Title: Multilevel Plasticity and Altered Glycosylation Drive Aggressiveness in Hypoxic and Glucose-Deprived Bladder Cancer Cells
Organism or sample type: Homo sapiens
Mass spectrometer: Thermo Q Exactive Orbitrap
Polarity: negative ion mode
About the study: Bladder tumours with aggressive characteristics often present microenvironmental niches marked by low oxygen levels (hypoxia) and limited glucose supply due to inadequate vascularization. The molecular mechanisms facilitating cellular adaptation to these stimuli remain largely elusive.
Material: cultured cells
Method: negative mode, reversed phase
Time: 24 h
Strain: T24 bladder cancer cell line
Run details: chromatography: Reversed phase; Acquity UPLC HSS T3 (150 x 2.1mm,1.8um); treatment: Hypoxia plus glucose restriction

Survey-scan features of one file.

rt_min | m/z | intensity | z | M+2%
3.09 | 189.1131 | 1.6e5 | - | -
3.09 | 119.9143 | 1.6e5 | - | -
3.09 | 397.8569 | 9.4e4 | - | -
3.09 | 208.0982 | 7.9e4 | - | -
3.09 | 329.8457 | 7.2e4 | - | -
3.09 | 338.9195 | 6.1e4 | - | -
3.13 | 154.0868 | 3.6e5 | - | -
3.13 | 178.9856 | 1.3e5 | - | -
3.13 | 214.8911 | 1.2e5 | - | -
3.13 | 161.8842 | 7.4e4 | - | -
3.13 | 75.0076 | 7.4e4 | - | -
3.13 | 187.8695 | 6.0e4 | - | -
3.15 | 271.0510 | 5.8e5 | - | -
3.15 | 209.0796 | 4.5e5 | - | -
3.15 | 275.0727 | 3.8e5 | - | -
3.15 | 125.0964 | 3.1e5 | - | -
3.15 | 231.9321 | 2.7e5 | - | -
3.15 | 276.9944 | 2.6e5 | - | -
3.15 | 304.0134 | 2.0e5 | - | -
3.15 | 288.0413 | 1.9e5 | - | -
3.15 | 214.8618 | 1.1e5 | - | -
3.15 | 128.9588 | 7.6e4 | - | -
3.15 | 384.8483 | 6.9e4 | - | -
3.15 | 299.8360 | 6.1e4 | - | -
3.17 | 253.0157 | 6.5e5 | - | -
3.17 | 228.0250 | 4.8e5 | - | -
3.17 | 330.9935 | 3.0e5 | - | -
3.17 | 264.9663 | 2.5e5 | - | -
3.17 | 315.8056 | 7.0e4 | - | -
3.17 | 311.8705 | 6.7e4 | - | -
3.17 | 214.7965 | 6.2e4 | - | -
3.19 | 175.8734 | 1.0e5 | - | -
3.19 | 90.0267 | 7.1e4 | - | -
3.22 | 183.1025 | 1.1e5 | - | -
3.22 | 193.0504 | 9.3e4 | - | -
3.22 | 243.1244 | 8.8e4 | - | -
3.22 | 216.8854 | 7.7e4 | - | -
3.22 | 211.9083 | 7.0e4 | - | -
3.22 | 192.8940 | 5.3e4 | - | -
3.24 | 307.9382 | 6.0e4 | - | -
3.24 | 310.9028 | 5.6e4 | - | -
3.24 | 169.8737 | 5.6e4 | - | -
3.26 | 173.1181 | 4.4e5 | - | -
3.26 | 253.0760 | 1.8e5 | - | -
3.26 | 178.9700 | 1.2e5 | - | -
3.28 | 182.9546 | 5.8e5 | - | -
3.28 | 167.9727 | 3.8e5 | - | -
3.28 | 192.9326 | 1.4e5 | - | -
3.28 | 438.8235 | 9.9e4 | - | -
3.28 | 187.8523 | 8.9e4 | - | -
3.28 | 534.8060 | 8.5e4 | - | -
3.28 | 308.9354 | 6.5e4 | - | -
3.30 | 230.9645 | 9.6e4 | - | -
3.30 | 308.7706 | 8.8e4 | - | -
3.30 | 222.8997 | 6.4e4 | - | -
3.32 | 155.1073 | 1.8e5 | - | -
3.32 | 168.9313 | 8.6e4 | - | -
3.32 | 199.0975 | 8.6e4 | - | -
3.32 | 187.8681 | 6.6e4 | - | -
3.35 | 229.9595 | 2.5e5 | - | -
3.35 | 245.9510 | 1.7e5 | - | -
3.35 | 178.9693 | 1.1e5 | - | -
3.35 | 246.9269 | 7.6e4 | - | -
3.35 | 217.0986 | 6.9e4 | - | -
3.35 | 124.8850 | 6.5e4 | - | -
3.37 | 227.0929 | 1.9e5 | - | -
3.37 | 178.9857 | 1.2e5 | - | -
3.37 | 338.9196 | 8.1e4 | - | -
3.37 | 150.9204 | 8.1e4 | - | -
3.37 | 320.9029 | 7.1e4 | - | -
3.37 | 175.9513 | 7.0e4 | - | -
3.39 | 245.0124 | 2.3e5 | - | -
3.39 | 275.0461 | 1.9e5 | - | -
3.39 | 181.0539 | 1.3e5 | - | -
3.39 | 190.9354 | 7.6e4 | - | -
3.39 | 139.9774 | 6.6e4 | - | -
3.41 | 250.9881 | 3.1e5 | - | -
3.41 | 266.9607 | 2.8e5 | - | -
3.41 | 155.0709 | 9.9e4 | - | -
3.41 | 268.8748 | 7.3e4 | - | -
3.41 | 318.9079 | 6.0e4 | - | -
3.43 | 300.8911 | 3.6e5 | - | -
3.43 | 255.0100 | 1.6e5 | - | -
3.43 | 178.9926 | 1.3e5 | - | -
3.43 | 134.9138 | 8.6e4 | - | -
3.46 | 169.0867 | 1.2e5 | - | -
3.46 | 214.8910 | 1.2e5 | - | -
3.46 | 174.9637 | 1.1e5 | - | -
3.46 | 322.8921 | 9.2e4 | - | -
3.46 | 187.8692 | 8.4e4 | - | -
3.46 | 290.8044 | 8.1e4 | - | -
3.46 | 218.8862 | 6.3e4 | - | -
3.48 | 196.9439 | 9.0e4 | - | -
3.48 | 189.1132 | 8.4e4 | - | -
3.48 | 214.7957 | 6.6e4 | - | -
3.48 | 240.9240 | 6.4e4 | - | -
3.50 | 240.8796 | 2.7e5 | - | -
3.50 | 280.9989 | 1.2e5 | - | -
3.50 | 178.9855 | 9.7e4 | - | -
3.50 | 248.9134 | 7.9e4 | - | -
3.50 | 148.9424 | 7.4e4 | - | -
3.50 | 328.8371 | 6.8e4 | - | -
3.50 | 299.8361 | 6.5e4 | - | -
3.52 | 151.0395 | 4.3e5 | - | -
3.52 | 214.8650 | 9.3e4 | - | -
3.52 | 208.0980 | 7.0e4 | - | -
3.54 | 182.9785 | 2.0e5 | - | -
3.54 | 112.9904 | 1.5e5 | - | -
3.54 | 123.0079 | 6.7e4 | - | -
3.56 | 183.0034 | 3.2e5 | - | -
3.56 | 368.8444 | 1.2e5 | - | -
3.56 | 210.9837 | 1.0e5 | - | -
3.56 | 328.9199 | 1.0e5 | - | -
3.56 | 288.8074 | 9.4e4 | - | -
3.56 | 324.8799 | 8.6e4 | - | -
3.59 | 270.9636 | 3.7e5 | - | -
3.59 | 298.9587 | 2.2e5 | - | -
3.59 | 282.9144 | 1.7e5 | - | -
3.59 | 312.9138 | 1.3e5 | - | -
3.59 | 370.8391 | 1.2e5 | - | -
3.59 | 220.9625 | 1.1e5 | - | -
3.59 | 187.9417 | 9.7e4 | - | -
3.59 | 317.8812 | 9.2e4 | - | -
3.59 | 219.1758 | 9.0e4 | - | -
3.59 | 159.0658 | 7.8e4 | - | -
3.59 | 200.9548 | 6.6e4 | - | -
3.59 | 335.8817 | 6.2e4 | - | -
3.59 | 308.8867 | 6.2e4 | - | -
3.61 | 166.9934 | 4.8e5 | - | -
3.61 | 348.9752 | 3.8e5 | - | -
3.61 | 218.9652 | 3.0e5 | - | -
3.61 | 267.8988 | 2.1e5 | - | -
3.61 | 348.9410 | 1.3e5 | - | -
3.61 | 312.9477 | 1.3e5 | - | -
3.61 | 212.9582 | 7.5e4 | - | -
3.61 | 250.9768 | 7.3e4 | - | -
3.61 | 187.8530 | 7.0e4 | - | -
3.63 | 227.9741 | 2.4e5 | - | -
3.63 | 219.0665 | 1.1e5 | - | -
3.63 | 356.8932 | 7.5e4 | - | -
3.63 | 518.8335 | 6.5e4 | - | -
3.65 | 182.9740 | 2.6e5 | - | -
3.65 | 112.9777 | 1.4e5 | - | -
3.65 | 267.9222 | 1.3e5 | - | -
3.65 | 396.8391 | 1.2e5 | - | -
3.65 | 180.9890 | 9.7e4 | - | -
3.65 | 174.9630 | 9.4e4 | - | -
3.65 | 272.9597 | 7.6e4 | - | -
3.65 | 165.9395 | 6.9e4 | - | -
3.67 | 193.0505 | 3.2e5 | - | -
3.67 | 150.0014 | 2.3e5 | - | -
3.67 | 285.9094 | 8.1e4 | - | -
3.67 | 138.8595 | 8.1e4 | - | -
3.67 | 163.0396 | 8.1e4 | - | -
3.67 | 297.9318 | 7.7e4 | - | -
3.67 | 150.9718 | 6.1e4 | - | -
3.67 | 192.9496 | 6.1e4 | - | -
3.69 | 171.8707 | 7.0e4 | - | -
3.72 | 244.9860 | 2.2e5 | - | -
3.72 | 259.0283 | 2.2e5 | - | -
3.72 | 326.8313 | 1.5e5 | - | -
3.72 | 317.0339 | 1.2e5 | - | -
3.72 | 330.0660 | 8.6e4 | - | -
3.72 | 218.9315 | 6.5e4 | - | -
3.72 | 222.8637 | 6.3e4 | - | -
3.74 | 185.0818 | 2.5e5 | - | -
3.74 | 217.0984 | 7.6e4 | - | -
3.74 | 189.1132 | 7.3e4 | - | -
3.74 | 156.0298 | 6.7e4 | - | -
3.74 | 360.8414 | 6.5e4 | - | -
3.76 | 335.8631 | 3.0e5 | - | -
3.76 | 367.0658 | 2.4e5 | - | -
3.76 | 287.7995 | 2.3e5 | - | -
3.76 | 301.0616 | 8.7e4 | - | -
3.76 | 316.8262 | 8.2e4 | - | -
3.78 | 483.8083 | 1.2e5 | - | -
3.78 | 178.9855 | 9.2e4 | - | -
3.78 | 175.9513 | 7.6e4 | - | -
3.78 | 190.9132 | 7.5e4 | - | -
3.80 | 196.9843 | 1.0e5 | - | -
3.80 | 179.0411 | 7.9e4 | - | -
3.82 | 187.1339 | 3.1e5 | - | -
3.82 | 252.9947 | 2.3e5 | - | -
3.82 | 272.1877 | 2.2e5 | - | -
3.82 | 353.8499 | 1.1e5 | - | -
3.82 | 178.9693 | 1.1e5 | - | -
3.82 | 538.7487 | 6.7e4 | - | -
3.85 | 338.8903 | 1.6e5 | - | -
3.85 | 290.8624 | 9.6e4 | - | -
3.85 | 279.8625 | 9.3e4 | - | -
3.87 | 315.8262 | 4.1e5 | - | -
3.87 | 323.8597 | 1.0e5 | - | -
3.87 | 338.9197 | 1.0e5 | - | -
3.87 | 124.8850 | 7.2e4 | - | -
3.87 | 144.9587 | 6.5e4 | - | -
3.89 | 239.0930 | 5.7e5 | - | -
3.89 | 526.1671 | 3.4e5 | - | -
3.89 | 101.0235 | 2.2e5 | - | -
3.89 | 151.1123 | 1.2e5 | - | -
3.89 | 195.1027 | 1.2e5 | - | -
